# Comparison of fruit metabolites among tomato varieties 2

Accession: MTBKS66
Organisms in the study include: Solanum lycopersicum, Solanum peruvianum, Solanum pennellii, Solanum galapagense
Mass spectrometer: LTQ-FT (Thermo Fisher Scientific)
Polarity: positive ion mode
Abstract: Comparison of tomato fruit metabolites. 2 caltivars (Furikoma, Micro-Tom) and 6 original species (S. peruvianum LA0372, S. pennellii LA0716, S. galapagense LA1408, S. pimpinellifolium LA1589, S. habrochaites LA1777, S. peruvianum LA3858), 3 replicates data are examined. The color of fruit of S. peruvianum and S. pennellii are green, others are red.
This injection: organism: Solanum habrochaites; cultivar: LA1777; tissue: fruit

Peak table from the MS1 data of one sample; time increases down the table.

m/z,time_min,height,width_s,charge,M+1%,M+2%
1360.768,5.93,1.2e4,14,2,114,-
1125.694,5.93,9.6e3,96,-,-,-
558.589,5.93,9.2e3,13,-,-,-
1217.510,5.93,8.3e3,18,-,-,-
359.750,5.93,7.6e3,19,-,-,-
818.898,5.93,6.0e3,14,-,-,-
307.991,5.96,5.6e3,11,-,-,-
610.317,6.01,5.0e3,19,-,-,-
267.951,6.04,5.2e4,13,-,-,-
309.005,6.04,5.0e4,16,-,-,-
311.002,6.04,4.8e4,11,-,-,-
308.006,6.04,1.3e4,46,-,-,-
821.413,6.04,1.0e4,9,2,64,-
1119.741,6.04,6.8e3,9,-,-,-
611.278,6.06,1.1e4,9,-,-,-
539.624,6.06,9.1e3,25,-,-,-
269.811,6.06,6.4e3,13,-,-,-
1114.567,6.09,1.0e4,8,-,-,-
380.031,6.17,2.4e4,7,-,-,-
204.087,6.20,8.5e4,5,-,-,-
491.181,6.20,3.3e4,10,-,-,-
325.104,6.23,5.8e4,7,-,-,-
385.171,6.23,3.2e4,10,-,-,-
525.123,6.23,2.7e4,9,-,-,-
363.069,6.23,2.5e4,7,-,-,-
540.949,6.23,1.4e4,9,-,-,-
325.128,6.23,8.1e3,7,-,-,-
361.135,6.26,4.4e4,10,-,-,-
360.150,6.26,3.7e4,7,-,-,-
325.122,6.29,3.6e4,10,-,-,-
885.251,6.29,1.9e4,13,-,-,-
667.217,6.29,1.9e4,9,-,-,-
384.151,6.29,1.8e4,7,-,-,-
315.129,6.32,8.0e4,8,-,-,-
343.124,6.32,5.5e4,8,-,-,-
639.235,6.32,2.9e4,7,-,-,-
705.186,6.32,2.1e4,15,-,-,-
1495.794,6.32,1.6e4,10,-,-,-
810.417,6.34,8.4e4,12,2,79,-
191.103,6.34,4.0e4,7,-,-,-
219.027,6.34,3.6e4,8,-,-,-
355.151,6.34,2.0e4,5,-,-,-
168.066,6.37,3.7e4,15,-,-,-
378.031,6.37,2.8e4,38,-,-,-
611.287,6.37,1.6e4,8,-,-,-
380.033,6.40,6.8e4,19,-,-,-
503.209,6.40,5.6e4,7,-,-,-
1065.313,6.40,5.5e4,5,-,-,-
543.133,6.40,4.4e4,19,-,-,-
222.097,6.40,3.8e4,16,-,-,-
446.187,6.40,3.1e4,7,-,-,-
376.034,6.40,2.8e4,17,-,-,-
832.296,6.40,2.2e4,17,-,-,-
207.159,6.40,1.4e4,7,-,-,-
523.179,6.40,1.1e4,30,-,-,-
309.998,6.43,9.8e3,27,-,-,-
204.087,6.46,8.2e4,18,-,-,-
361.134,6.46,5.4e4,9,-,-,-
685.226,6.46,4.7e4,25,-,-,-
1117.389,6.46,3.6e4,16,2,88,-
1190.413,6.46,2.5e4,22,-,-,-
505.169,6.46,2.0e4,33,-,-,-
1009.348,6.46,1.6e4,30,1,56,-
505.183,6.46,1.1e4,24,-,-,-
523.187,6.49,7.6e4,25,-,-,-
847.293,6.49,6.7e4,25,-,-,-
1369.975,6.49,3.6e4,16,-,-,-
307.102,6.49,2.1e4,18,-,-,-
430.192,6.49,1.5e4,11,-,-,-
1101.662,6.49,1.3e4,11,-,-,-
1028.393,6.49,8.8e3,15,-,-,-
1101.697,6.52,8.3e4,15,1,68,20
381.076,6.52,3.1e4,26,-,-,-
413.177,6.52,1.1e4,11,-,-,-
148.060,6.52,8.8e3,11,-,-,-
1370.528,6.52,7.3e3,11,-,-,-
286.092,6.55,7.2e4,7,-,-,-
289.092,6.55,4.3e4,16,-,-,-
382.083,6.55,2.5e4,9,-,-,-
343.127,6.55,2.4e4,12,-,-,-
328.008,6.55,1.7e4,7,-,-,-
1279.943,6.55,1.5e4,20,-,-,-
686.229,6.55,1.5e4,25,-,-,-
1198.373,6.55,1.3e4,13,2,120,-
365.106,6.55,1.1e4,27,-,-,-
384.150,6.55,8.3e3,7,-,-,-
1370.476,6.58,7.3e4,18,1,36,-
504.192,6.58,6.0e4,9,-,-,-
289.092,6.58,4.0e4,13,-,-,-
1189.410,6.58,3.9e4,23,-,-,-
848.297,6.58,2.5e4,22,-,-,-
668.233,6.58,1.9e4,27,-,-,-
1288.446,6.58,1.5e4,16,2,160,-
667.217,6.58,1.4e4,18,-,-,-
829.283,6.58,1.3e4,20,-,-,-
504.184,6.58,1.0e4,9,-,-,-
1198.415,6.61,6.7e4,18,2,96,-
222.097,6.61,5.0e4,7,-,-,-
1108.384,6.61,2.7e4,20,-,-,-
1279.442,6.61,2.2e4,15,-,-,-
